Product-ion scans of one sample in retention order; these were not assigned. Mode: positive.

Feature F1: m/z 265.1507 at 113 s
peak_list = {222.1106: 9, 178.0576: 7, 177.0549: 100, 177.0169: 4, 159.1181: 4, 158.0751: 5, 149.0595: 24, 146.0328: 10, 145.0661: 4, 145.0288: 71, 134.0370: 4, 123.0443: 31, 119.0861: 5, 117.0350: 17, 112.1118: 4}

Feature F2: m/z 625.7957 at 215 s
peak_list = {624.0360: 14, 623.0347: 75, 622.0307: 44, 618.2930: 7, 617.7927: 26, 617.2910: 67, 616.7897: 100, 610.3966: 4, 594.3915: 4, 593.3895: 15, 592.3870: 41, 559.0204: 2, 558.0182: 3, 541.0144: 7, 540.0080: 8, 537.2657: 2, 536.7638: 9, 536.2661: 27, 535.7633: 47, 526.7575: 2, 478.9916: 2, 477.9934: 3, 465.1074: 2, 455.9884: 2, 430.3348: 4, 416.8534: 2, 393.9726: 4, 304.0555: 3, 303.0516: 20, 163.0607: 6, 145.0509: 16, 133.0514: 4, 127.0399: 7, 115.0401: 5, 97.0299: 4, 85.0295: 4}

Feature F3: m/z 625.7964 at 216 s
peak_list = {624.0372: 18, 623.0349: 100, 622.0320: 53, 618.2909: 3, 617.7953: 14, 617.2916: 36, 616.7896: 59, 610.3928: 2, 593.3912: 7, 592.3876: 18, 559.0219: 3, 558.0204: 3, 541.0111: 8, 540.0084: 11, 536.7668: 6, 536.2657: 15, 535.7629: 27, 526.7570: 1, 478.9910: 2, 477.9928: 4, 477.0024: 2, 475.9944: 3, 455.9905: 2, 415.9768: 3, 413.9796: 2, 393.9767: 4, 373.9664: 1, 331.9537: 2, 303.0532: 7, 163.0620: 3, 145.0507: 7, 133.0496: 2, 127.0400: 3, 115.0387: 3, 97.0302: 2, 85.0304: 2}

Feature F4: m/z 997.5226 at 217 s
peak_list = {997.5228: 58, 980.5083: 2, 979.5086: 2, 867.4661: 3, 866.4715: 9, 865.4642: 17, 786.3688: 3, 785.3747: 7, 765.1753: 2, 753.3884: 5, 752.3812: 7, 658.3345: 2, 657.3307: 8, 656.3288: 23, 653.3231: 3, 571.3042: 5, 570.2980: 31, 569.2958: 100, 552.2721: 5, 551.2845: 3, 526.2941: 5, 525.2870: 3, 524.2721: 3, 522.2155: 2, 508.2805: 2, 496.2872: 2, 472.2389: 4, 455.2156: 4, 438.2477: 3, 437.2400: 9, 429.2354: 4, 411.2148: 5, 342.1987: 5, 324.1586: 13, 213.1580: 5, 185.1675: 2}

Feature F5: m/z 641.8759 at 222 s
peak_list = {633.2984: 3, 632.8032: 3, 632.3009: 8, 631.7980: 11, 631.3394: 3, 593.3951: 2, 592.3872: 3, 551.7761: 2, 551.2740: 4, 550.7666: 8, 537.3705: 2, 503.2500: 3, 485.2457: 2, 471.2806: 2, 440.2570: 3, 431.2281: 2, 414.2047: 2, 398.2030: 2, 317.0699: 5, 305.1837: 2, 303.1372: 2, 270.1483: 2, 245.1331: 15, 244.1311: 100, 227.1051: 5, 216.1365: 3, 216.1012: 4, 201.1251: 7, 198.1271: 3, 173.1294: 14, 147.0777: 12, 145.0539: 3, 130.0513: 4, 129.1043: 3, 127.0421: 3, 70.0671: 2}

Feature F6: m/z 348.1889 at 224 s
peak_list = {340.9956: 2, 304.0551: 3, 303.0514: 7, 294.1867: 3, 293.1892: 26, 223.1185: 4, 222.1145: 68, 216.1273: 2, 202.1089: 2, 165.0570: 6, 137.0628: 4, 129.1398: 5, 124.0481: 5, 123.0453: 100, 112.1138: 4, 86.0982: 2}

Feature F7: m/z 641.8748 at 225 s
peak_list = {592.3882: 16, 303.0554: 5, 245.1319: 13, 244.1308: 100, 227.1025: 12, 201.1248: 6, 197.1310: 7, 173.1256: 14, 148.0821: 6, 147.0784: 20, 85.0312: 6}

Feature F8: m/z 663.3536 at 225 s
peak_list = {653.3198: 6, 652.3282: 7, 634.3202: 5, 633.2641: 5, 623.0317: 10, 622.0310: 100, 592.3828: 9, 566.7354: 7, 534.2577: 5, 485.7236: 5, 484.7249: 5, 438.2422: 6, 437.2444: 8, 411.1911: 10, 379.0325: 7, 342.1967: 5, 342.1672: 6, 324.1603: 14, 296.1588: 6, 246.1458: 11, 213.1631: 15, 195.1163: 5, 185.1654: 23, 163.0403: 6, 147.0795: 32, 130.0512: 27, 120.0807: 5, 86.0990: 5}

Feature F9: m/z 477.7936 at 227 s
peak_list = {415.2496: 14, 414.2503: 79, 412.2701: 15, 397.2229: 27, 386.2558: 41, 355.7053: 24, 328.2201: 17, 327.2148: 58, 326.1806: 12, 314.1379: 14, 313.1993: 21, 310.1921: 11, 300.1901: 20, 299.2199: 16, 292.1702: 21, 278.1764: 19, 256.1559: 49, 245.1879: 32, 242.1564: 79, 239.1537: 18, 199.1279: 14, 197.1336: 17, 186.1266: 14, 185.0941: 15, 177.0559: 27, 171.1130: 17, 169.0986: 13, 157.0997: 13, 143.1201: 54, 132.1039: 42, 129.1040: 12, 115.0888: 21, 112.0883: 11, 101.0727: 44, 86.0986: 100, 84.0460: 24}

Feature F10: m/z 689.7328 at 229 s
peak_list = {643.3814: 6, 631.3551: 4, 621.3717: 4, 531.3071: 4, 524.3199: 11, 514.2862: 3, 512.2861: 3, 504.2456: 13, 470.7778: 9, 455.2659: 3, 448.2766: 3, 425.2515: 10, 416.2172: 6, 407.2002: 4, 354.2179: 11, 288.1524: 3, 261.1270: 4, 246.1411: 3, 245.1380: 12, 244.1310: 100, 233.1287: 5, 227.1093: 10, 226.1228: 8, 216.1376: 6, 216.0997: 7, 202.1270: 4, 201.1248: 14, 174.1337: 4, 173.1294: 28, 169.1357: 4, 147.0789: 20, 130.0484: 5, 129.1041: 6, 115.0872: 4, 84.0833: 4, 70.0674: 5}

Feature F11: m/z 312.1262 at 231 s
peak_list = {177.0576: 94, 149.0607: 16, 146.0331: 9, 145.0298: 100, 137.0618: 5, 136.0768: 5, 117.0348: 23}

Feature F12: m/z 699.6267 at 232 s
peak_list = {692.7180: 4, 674.3737: 4, 640.8569: 8, 640.3660: 6, 626.3630: 4, 618.3371: 4, 592.3278: 4, 583.8190: 6, 527.2879: 4, 451.2958: 4, 426.2417: 5, 426.2148: 4, 345.1419: 5, 316.1741: 6, 312.1972: 4, 311.1718: 11, 284.1594: 3, 274.1076: 3, 218.1226: 15, 217.1196: 100, 216.0992: 6, 215.1406: 6, 204.0905: 4, 203.0860: 24, 199.1100: 12, 198.0895: 11, 188.1040: 3, 187.0717: 3, 181.0992: 6, 175.0933: 12, 171.1124: 4, 159.0787: 5, 129.1043: 5, 102.0560: 4, 86.0990: 13, 70.0657: 3}

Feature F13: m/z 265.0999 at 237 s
peak_list = {265.0994: 96, 249.0963: 2, 248.0929: 10, 247.0887: 37, 235.0894: 14, 234.0804: 2, 220.0987: 6, 219.0939: 28, 218.0867: 3, 208.1004: 4, 207.0909: 31, 206.0856: 100, 205.0789: 3, 186.0751: 2, 185.0728: 15, 182.0843: 2, 169.0757: 1, 167.0629: 11, 140.0508: 2, 113.0627: 2}

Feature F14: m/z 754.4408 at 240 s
peak_list = {754.4424: 100, 752.4346: 5, 738.4304: 6, 625.3488: 5, 624.3397: 24, 596.3480: 7, 593.3864: 4, 592.3939: 12, 587.3344: 5, 586.3375: 19, 585.3291: 83, 568.3043: 11, 567.3201: 5, 526.2928: 5, 525.2733: 12, 511.2659: 4, 455.2389: 9, 454.2313: 33, 437.2365: 6, 426.2336: 7, 414.3362: 5, 409.2148: 4, 396.2311: 8, 356.1673: 7, 355.1641: 63, 334.1790: 5, 327.1728: 9, 268.1686: 4, 258.1104: 6, 226.1219: 50, 198.1252: 8, 115.0884: 6}

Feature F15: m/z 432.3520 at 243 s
peak_list = {416.3477: 5, 415.3446: 30, 414.3410: 100, 412.3315: 1, 333.1306: 4, 303.0550: 1, 273.2219: 4, 273.0802: 3, 271.0642: 3, 255.2128: 2, 161.1353: 3, 157.0454: 2, 153.0198: 2, 137.0982: 2, 124.1138: 2, 112.0788: 14, 84.0825: 2}

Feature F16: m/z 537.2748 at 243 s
peak_list = {529.2742: 6, 528.7712: 23, 528.2698: 60, 527.7678: 100, 527.2599: 2, 526.7616: 2, 519.2712: 1, 479.1359: 1, 461.7472: 1, 457.7117: 1, 435.2695: 2, 416.3540: 2, 415.3447: 10, 414.3409: 30, 259.0878: 1, 255.2123: 2, 215.1411: 4, 200.1402: 2, 193.0594: 1, 183.1135: 1, 165.0654: 1, 163.0634: 4, 161.1334: 2, 155.1177: 1, 145.0503: 8, 133.0512: 3, 129.1007: 1, 127.0415: 4, 115.0406: 5, 112.0778: 6, 109.0296: 1, 97.0302: 5, 91.0425: 2, 86.0984: 2, 85.0293: 5, 84.0821: 1}

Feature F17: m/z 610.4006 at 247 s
peak_list = {610.4005: 36, 594.3955: 7, 593.3933: 38, 592.3904: 100, 575.3580: 2, 574.3834: 2, 563.3671: 2, 546.3572: 1, 545.3539: 5, 436.2798: 4, 435.2790: 15, 273.2248: 2, 256.2174: 3, 255.2144: 18, 194.1059: 1, 161.1342: 4, 156.1044: 2, 147.1184: 2, 140.1088: 1, 133.1024: 1}

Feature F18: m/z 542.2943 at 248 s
peak_list = {536.7669: 16, 536.2689: 32, 535.7679: 100, 527.2614: 6, 526.7593: 3, 512.2459: 5, 469.7417: 4, 457.7118: 12, 457.2095: 41, 449.3488: 15, 448.3442: 34, 435.2832: 8, 431.3412: 16, 430.3350: 38, 413.3131: 3, 274.2229: 4, 273.2222: 8, 256.2171: 7, 255.2133: 19, 241.0693: 3, 215.1408: 12, 200.1420: 5, 188.0751: 3, 163.0595: 8, 161.1347: 11, 159.1222: 7, 147.1168: 4, 145.1070: 4, 145.0505: 19, 133.0495: 8, 127.0419: 9, 121.0700: 4, 115.0409: 9, 97.0294: 9, 85.0309: 9, 70.0665: 4}

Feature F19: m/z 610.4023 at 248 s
peak_list = {610.4041: 34, 608.3906: 3, 594.4005: 11, 593.3941: 40, 592.3901: 100, 575.3696: 3, 546.3607: 2, 545.3481: 5, 436.2808: 4, 435.2771: 11, 430.3369: 2, 303.0513: 2, 273.2387: 2, 256.2198: 4, 255.2164: 27, 255.1809: 2, 163.0397: 2, 161.1334: 4, 158.1221: 2, 147.1181: 3, 121.1025: 2, 85.0318: 2}

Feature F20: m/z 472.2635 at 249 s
peak_list = {472.2603: 5, 470.7523: 100, 470.6719: 3, 463.2498: 2, 462.7521: 9, 462.2486: 30, 461.7477: 64, 453.2434: 7, 452.7426: 10, 434.3666: 3, 433.3571: 4, 432.3570: 4, 396.3381: 2, 391.6893: 2, 391.1881: 5, 296.2046: 2, 244.0927: 2, 229.1253: 4, 228.1347: 3, 201.1259: 9, 183.1160: 4, 162.1298: 14, 155.1199: 3, 145.0516: 3, 141.1176: 2, 140.1066: 9, 138.1324: 2, 127.0413: 2, 86.0989: 4}

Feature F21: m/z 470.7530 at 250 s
peak_list = {470.7523: 100, 463.2521: 4, 462.7507: 9, 462.2498: 35, 461.7469: 58, 453.2440: 6, 452.7433: 9, 434.3564: 2, 433.3560: 15, 432.3523: 50, 415.3449: 4, 414.3420: 12, 392.1922: 2, 391.6930: 2, 391.1881: 5, 380.7176: 3, 347.1013: 6, 273.2245: 3, 229.1250: 2, 228.1376: 2, 201.1277: 2, 166.1252: 4, 163.1318: 3, 163.0641: 3, 162.1302: 29, 161.1356: 3, 145.0513: 11, 140.1096: 10, 138.1303: 2, 127.0408: 8, 126.1302: 2, 109.0289: 2, 97.0299: 3, 91.0427: 3, 86.0988: 2, 85.0299: 6}

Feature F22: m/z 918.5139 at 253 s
peak_list = {918.5136: 100, 901.5117: 2, 900.5049: 2, 882.5106: 2, 432.3525: 4, 271.0645: 1, 140.1075: 2}

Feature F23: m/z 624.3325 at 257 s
peak_list = {622.0349: 100, 558.0223: 4, 541.0146: 1, 540.0114: 11, 477.9940: 4, 475.9999: 2, 455.9933: 2, 415.9771: 2, 413.9817: 1, 393.9748: 2, 331.9569: 1}

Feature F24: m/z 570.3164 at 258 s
peak_list = {556.3747: 7, 542.3397: 5, 507.7898: 6, 489.2738: 4, 473.2487: 5, 471.2268: 5, 462.2394: 6, 445.2528: 5, 374.1752: 4, 360.2290: 4, 333.1964: 5, 326.1741: 19, 318.1874: 4, 316.1749: 4, 248.1514: 4, 247.1466: 29, 245.1347: 16, 240.1370: 6, 228.1087: 4, 227.1070: 34, 220.1557: 8, 219.1527: 76, 218.1387: 4, 217.1351: 41, 200.1120: 5, 199.1095: 17, 186.1273: 7, 169.0992: 21, 141.1050: 12, 133.0629: 5, 129.1047: 27, 121.0859: 6, 120.0828: 100, 84.0807: 3, 72.0826: 3, 70.0669: 7}

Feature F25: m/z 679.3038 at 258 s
peak_list = {679.3106: 13, 648.2826: 13, 647.2754: 25, 630.2668: 7, 629.2697: 12, 611.2564: 7, 524.2419: 5, 523.2317: 28, 522.2312: 47, 492.2269: 12, 491.2101: 33, 490.2029: 100, 472.1903: 8, 465.2267: 19, 464.2245: 42, 463.2179: 6, 462.2082: 14, 458.1746: 6, 450.2034: 8, 448.1970: 7, 369.1491: 10, 358.1475: 6, 357.1492: 14, 341.1152: 6, 338.1262: 21, 337.1234: 84, 327.1389: 8, 326.1277: 6, 325.1219: 23, 315.1403: 18, 299.1403: 14, 297.1269: 7, 205.0778: 5, 204.0682: 27, 166.0880: 24, 138.0917: 5}

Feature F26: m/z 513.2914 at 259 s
peak_list = {511.2518: 5, 487.2729: 6, 486.2793: 7, 472.2999: 19, 456.2769: 13, 455.2698: 60, 453.2184: 7, 428.2774: 11, 427.2732: 19, 375.2413: 7, 358.2220: 9, 355.1636: 6, 351.2240: 5, 343.1918: 10, 342.1860: 43, 247.1226: 5, 246.1301: 15, 245.1199: 100, 242.1565: 7, 233.1732: 7, 227.1053: 9, 218.1379: 6, 217.1389: 33, 209.0973: 9, 199.1481: 11, 195.1131: 14, 171.1525: 39, 167.1172: 7, 163.0428: 7, 148.0614: 5, 126.0571: 9, 120.0829: 25, 98.0633: 6, 86.0962: 8, 84.0464: 7, 70.0676: 12}

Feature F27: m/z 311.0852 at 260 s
peak_list = {311.0838: 25, 245.1064: 13, 236.0366: 1, 230.0821: 4, 218.0264: 9, 173.0602: 6, 157.0818: 6, 157.0170: 3, 156.0792: 100, 156.0141: 42, 155.0708: 8, 154.0634: 13, 141.0553: 5, 127.0527: 4, 126.0693: 2, 125.0607: 2, 124.0514: 1, 120.0564: 2, 110.0613: 2, 109.0498: 1, 108.0457: 32, 92.0514: 16}

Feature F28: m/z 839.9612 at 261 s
peak_list = {839.9562: 15, 816.4474: 8, 734.3939: 9, 733.8672: 6, 652.8508: 17, 652.3540: 12, 530.2891: 7, 376.2250: 11, 358.2177: 6, 333.0642: 9, 325.0924: 6, 311.0846: 7, 245.1366: 21, 244.1330: 100, 217.1391: 12, 213.1608: 30, 211.1505: 5, 185.1662: 16, 163.0423: 33, 147.0794: 10, 136.0773: 30}

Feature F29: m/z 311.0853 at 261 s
peak_list = {311.0846: 18, 246.1083: 1, 245.1065: 12, 236.0371: 2, 230.0834: 4, 218.0263: 8, 173.0609: 8, 158.0096: 1, 157.0812: 6, 157.0166: 2, 156.0791: 100, 156.0139: 37, 155.0711: 8, 154.0636: 11, 141.0551: 4, 127.0525: 4, 126.0668: 1, 125.0603: 2, 124.0530: 1, 120.0576: 1, 110.0616: 3, 109.0495: 2, 108.0465: 34, 93.0571: 2, 92.0515: 18}

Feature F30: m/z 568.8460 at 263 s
peak_list = {536.2626: 18, 535.7661: 14, 526.7670: 8, 502.3057: 22, 502.2795: 18, 457.7190: 7, 457.2049: 12, 406.2590: 12, 405.2560: 49, 405.2160: 7, 387.2460: 13, 372.2307: 12, 340.2110: 12, 339.2079: 61, 333.0664: 19, 292.1732: 10, 292.1339: 12, 274.1573: 9, 263.1412: 7, 247.1453: 9, 235.1441: 10, 231.1742: 18, 211.1486: 29, 197.1669: 13, 183.1508: 24, 181.1364: 10, 137.0793: 14, 136.0781: 100, 132.1044: 8, 129.1050: 27, 119.0499: 7, 101.0707: 12, 86.0987: 16, 84.0836: 13, 84.0468: 9, 72.0831: 9}

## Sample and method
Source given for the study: food metagenome
MS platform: maXis
Study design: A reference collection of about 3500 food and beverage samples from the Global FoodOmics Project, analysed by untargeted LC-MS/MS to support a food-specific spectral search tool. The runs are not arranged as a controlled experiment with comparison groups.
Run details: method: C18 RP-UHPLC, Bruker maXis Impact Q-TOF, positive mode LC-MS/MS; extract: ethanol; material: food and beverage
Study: Global Foodomics dataset 3500
Tags: food
